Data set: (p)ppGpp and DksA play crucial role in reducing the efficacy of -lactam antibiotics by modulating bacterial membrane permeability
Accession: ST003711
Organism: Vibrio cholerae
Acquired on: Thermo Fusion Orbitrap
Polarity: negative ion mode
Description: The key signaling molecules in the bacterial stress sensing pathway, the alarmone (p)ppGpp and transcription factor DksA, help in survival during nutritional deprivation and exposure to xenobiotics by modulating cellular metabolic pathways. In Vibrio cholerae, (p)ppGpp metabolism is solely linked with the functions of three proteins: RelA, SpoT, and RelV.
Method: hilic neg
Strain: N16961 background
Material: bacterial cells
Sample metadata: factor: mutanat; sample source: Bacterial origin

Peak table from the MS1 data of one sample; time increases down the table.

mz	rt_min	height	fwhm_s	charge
265.1481	2.68	3.9e4	16	-
188.0564	2.68	3.1e4	7	-
82.9540	2.68	3.0e4	18	-
132.8677	2.68	2.9e4	14	-
128.8920	2.68	2.5e4	21	-
92.0252	2.68	2.0e4	12	-
261.0553	2.68	2.0e4	7	-
312.1722	2.68	1.6e4	18	-
168.0335	2.68	1.4e4	28	-
159.1026	2.68	1.3e4	53	-
160.8436	2.68	1.0e4	21	-
84.9510	2.68	9.4e3	9	-
169.0869	2.68	7.4e3	59	-
220.9711	2.71	5.7e4	16	-
143.0712	2.71	4.9e4	94	-
151.0260	2.71	3.0e4	20	-
243.9682	2.71	2.5e4	9	-
136.0281	2.71	2.0e4	9	-
164.0577	2.71	1.8e4	20	-
168.8319	2.71	1.7e4	14	-
330.2037	2.71	1.6e4	9	-
118.9181	2.71	1.5e4	30	-
131.0712	2.71	1.4e4	59	-
185.0819	2.71	1.4e4	44	-
161.8422	2.71	1.3e4	16	-
199.1340	2.71	1.3e4	75	-
281.0879	2.71	1.2e4	7	-
113.0606	2.71	1.2e4	64	-
229.0299	2.71	9.3e3	11	-
214.0721	2.71	8.5e3	21	-
100.9334	2.71	7.9e3	7	-
242.0616	2.71	7.3e3	7	-
162.0420	2.74	5.7e4	18	-
320.8703	2.74	5.5e4	7	-
185.0567	2.74	5.2e4	9	-
411.1079	2.74	5.2e4	16	1
157.0869	2.74	4.7e4	89	-
171.1026	2.74	4.7e4	87	-
230.1035	2.74	4.6e4	7	-
318.8732	2.74	4.4e4	7	-
284.8937	2.74	4.3e4	7	-
306.0580	2.74	4.0e4	7	-
166.8348	2.74	3.8e4	14	-
132.0123	2.74	2.9e4	11	-
186.8284	2.74	2.8e4	20	-
185.0222	2.74	2.6e4	16	-
227.0329	2.74	2.6e4	16	-
303.0635	2.74	2.5e4	12	-
240.0646	2.74	2.4e4	12	-
217.0031	2.74	2.3e4	21	-
166.8605	2.74	2.2e4	16	-
222.9681	2.74	2.2e4	18	-
168.8575	2.74	2.1e4	16	-
194.9059	2.74	2.0e4	7	-
221.0668	2.74	2.0e4	11	-
487.6641	2.74	1.6e4	9	-
297.2437	2.74	1.6e4	83	-
387.0908	2.74	1.6e4	9	-
267.0214	2.74	1.3e4	7	-
208.9346	2.74	1.1e4	7	-
267.0725	2.74	1.0e4	7	-
436.0015	2.74	9.4e3	9	-
298.7519	2.74	8.4e3	14	-
102.0276	2.74	8.2e3	12	-
183.1026	2.74	8.0e3	80	-
507.9370	2.74	7.7e3	7	-
688.4928	2.74	7.7e3	11	-
170.8546	2.74	7.3e3	11	-
187.1340	2.74	6.3e3	12	-
269.2124	2.77	4.8e4	71	-
420.2505	2.77	2.7e4	23	-
247.0396	2.77	2.4e4	21	-
232.1191	2.77	2.3e4	11	-
171.9469	2.77	2.1e4	9	-
185.1183	2.77	2.0e4	83	-
96.9220	2.77	1.9e4	16	-
271.1666	2.77	1.8e4	11	-
434.0044	2.77	1.6e4	7	-
197.0568	2.77	1.6e4	11	-
219.0875	2.77	1.6e4	7	-
281.0548	2.77	1.5e4	16	-
155.9110	2.77	1.4e4	9	-
128.9990	2.77	1.4e4	9	-
489.6614	2.77	1.3e4	9	-
157.9081	2.77	1.3e4	9	-
422.3278	2.77	1.2e4	11	-
201.8021	2.77	1.2e4	20	-
265.8663	2.77	1.2e4	11	-
130.9572	2.77	1.1e4	91	-
491.6582	2.77	1.1e4	9	-
158.8466	2.77	1.0e4	23	-
241.1810	2.77	9.7e3	64	-
637.5269	2.77	8.8e3	9	-
202.9605	2.77	8.7e3	11	-
187.0193	2.77	8.1e3	12	-
322.1540	2.77	8.0e3	9	-
325.0923	2.77	7.7e3	7	-
155.0712	2.77	6.5e3	14	-
221.9707	2.77	4.8e3	12	-
408.6269	2.80	5.9e4	16	-
255.8222	2.80	5.5e4	11	-
257.8193	2.80	5.4e4	11	-
155.0349	2.80	5.4e4	11	-
222.0443	2.80	5.2e4	9	-
329.0853	2.80	3.9e4	11	-
91.0035	2.80	3.5e4	12	-
161.0090	2.80	2.8e4	16	-
320.7174	2.80	2.2e4	16	-
262.7589	2.80	2.0e4	16	-
133.0141	2.80	2.0e4	12	-
286.1774	2.80	1.7e4	12	-
173.1183	2.80	8.1e3	41	-
206.9832	2.80	7.2e3	11	-
448.6142	2.80	7.0e3	9	-
203.0562	2.80	6.7e3	11	-
128.9594	2.83	5.0e4	12	-
266.0897	2.83	3.5e4	16	-
410.6241	2.83	3.3e4	16	-
130.0508	2.83	3.2e4	52	-
348.0260	2.83	3.2e4	5	-
153.8685	2.83	3.0e4	16	-
240.7932	2.83	2.8e4	16	-
149.0607	2.83	2.3e4	92	-
316.1880	2.83	1.7e4	9	-
259.8164	2.83	1.6e4	11	-
202.9874	2.83	1.6e4	11	-
175.0611	2.83	1.0e4	34	-
248.0445	2.83	9.1e3	11	-
766.3107	2.83	9.0e3	9	-
201.0516	2.83	8.3e3	9	-
154.0509	2.83	8.1e3	14	-
114.0559	2.83	6.5e3	32	-
172.0615	2.86	4.5e4	9	-
254.2208	2.86	3.8e4	90	-
556.4920	2.86	3.4e4	18	-
466.5853	2.86	2.9e4	16	-
464.5880	2.86	2.8e4	14	-
540.5181	2.86	2.6e4	14	-
554.4948	2.86	2.6e4	14	-
357.2146	2.86	2.4e4	9	-
688.3835	2.86	1.9e4	11	-
632.4219	2.86	1.9e4	14	-
708.3518	2.86	1.7e4	11	-
201.0881	2.86	1.5e4	7	-
764.3141	2.86	1.2e4	7	-
686.3861	2.86	1.1e4	7	-
213.0882	2.86	1.1e4	7	-
990.1062	2.86	1.0e4	11	-
702.3601	2.86	1.0e4	11	-
988.1084	2.86	1.0e4	11	-
674.4065	2.86	9.8e3	7	-
544.5128	2.86	9.6e3	12	-
102.9567	2.86	9.5e3	14	-
257.2400	2.86	9.1e3	83	-
694.3753	2.86	9.1e3	7	-
110.0246	2.86	9.0e3	117	-
199.0491	2.86	8.8e3	12	-
782.2843	2.86	8.5e3	7	-
710.3491	2.86	7.7e3	12	-
232.9755	2.86	7.4e3	12	-
271.2281	2.86	6.9e3	64	-
285.2712	2.86	6.6e3	18	-
376.6789	2.86	6.3e3	9	-
140.9860	2.86	5.7e3	9	-
174.0408	2.86	5.5e3	9	-
558.4892	2.89	2.7e4	18	-
628.4275	2.89	1.7e4	11	-
634.4193	2.89	1.4e4	12	-
692.3778	2.89	1.4e4	12	-
612.4536	2.89	1.1e4	11	-
672.4097	2.89	1.0e4	7	-
470.5801	2.89	9.5e3	9	-
524.5440	2.89	9.1e3	11	-
450.6115	2.89	8.6e3	11	-
302.7462	2.89	8.1e3	12	-
598.4770	2.89	8.1e3	7	-
234.9759	2.89	7.0e3	12	-
636.4170	2.89	5.8e3	9	-
229.1558	2.92	5.7e4	9	-
99.0086	2.92	4.3e4	66	-
338.1555	2.92	3.2e4	5	-
318.0288	2.92	2.6e4	7	-
201.1133	2.92	2.5e4	12	-
144.0301	2.92	2.4e4	21	-
365.9686	2.92	2.2e4	7	-
103.0399	2.95	4.9e4	9	-
176.0564	2.95	4.8e4	7	-
201.1245	2.95	3.5e4	11	-
197.0092	2.95	3.1e4	7	-
232.0286	2.95	2.9e4	9	-
120.0382	2.95	2.2e4	76	-
362.0843	2.95	2.2e4	7	-
272.1618	2.95	1.6e4	9	-
126.0195	2.95	1.4e4	14	-
218.0672	2.95	9.6e3	11	-
164.0352	2.95	7.6e3	28	-
158.1266	2.95	6.8e3	144	-
174.0771	2.95	5.5e3	11	-
161.0454	2.98	6.0e4	16	-
144.0665	2.98	5.6e4	9	-
